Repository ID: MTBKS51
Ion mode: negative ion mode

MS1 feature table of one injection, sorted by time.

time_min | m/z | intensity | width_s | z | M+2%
16.87 | 1066.800 | 3.4e1 | 4 | - | -
16.87 | 897.684 | 3.1e1 | 3 | - | -
16.87 | 642.447 | 2.6e1 | 6 | - | -
16.87 | 1224.875 | 2.0e1 | 4 | - | -
16.88 | 930.700 | 7.2e1 | 11 | - | -
16.88 | 899.686 | 7.0e1 | 14 | 1 | -
16.88 | 919.685 | 6.6e1 | 9 | - | -
16.88 | 1021.750 | 4.8e1 | 4 | - | -
16.88 | 1145.850 | 4.6e1 | 7 | - | -
16.88 | 934.683 | 3.1e1 | 4 | - | -
16.88 | 1099.800 | 3.1e1 | 4 | - | -
16.88 | 614.450 | 3.0e1 | 2 | - | -
16.88 | 761.632 | 1.9e1 | 5 | - | -
16.89 | 1000.813 | 6.2e1 | 7 | - | -
16.89 | 1101.838 | 5.0e1 | 9 | - | -
16.89 | 993.741 | 3.6e1 | 7 | - | -
16.89 | 1171.824 | 3.1e1 | 5 | - | -
16.89 | 409.276 | 2.6e1 | 3 | - | -
16.89 | 1076.804 | 2.2e1 | 4 | - | -
16.90 | 845.630 | 5.6e1 | 4 | - | -
16.90 | 1104.838 | 5.5e1 | 7 | - | -
16.90 | 1178.838 | 4.3e1 | 8 | - | -
16.90 | 1037.791 | 3.3e1 | 9 | - | -
16.90 | 1337.999 | 3.2e1 | 4 | - | -
16.90 | 694.536 | 3.1e1 | 6 | - | -
16.90 | 1080.786 | 2.8e1 | 4 | - | -
16.90 | 984.788 | 6.4e1 | 12 | - | -
16.90 | 1162.848 | 5.4e1 | 10 | - | -
16.90 | 1225.860 | 4.4e1 | 4 | - | -
16.90 | 1164.860 | 3.5e1 | 4 | - | -
16.90 | 1019.739 | 3.4e1 | 6 | - | -
16.90 | 136.897 | 2.2e1 | 6 | - | -
16.91 | 986.812 | 5.8e1 | 14 | - | -
16.91 | 1239.905 | 5.6e1 | 14 | - | -
16.91 | 1007.763 | 4.7e1 | 5 | - | -
16.91 | 423.328 | 3.9e1 | 4 | - | -
16.91 | 700.517 | 3.9e1 | 4 | - | -
16.91 | 790.574 | 3.7e1 | 5 | - | -
16.91 | 939.691 | 3.0e1 | 3 | - | -
16.91 | 558.376 | 2.9e1 | 5 | - | -
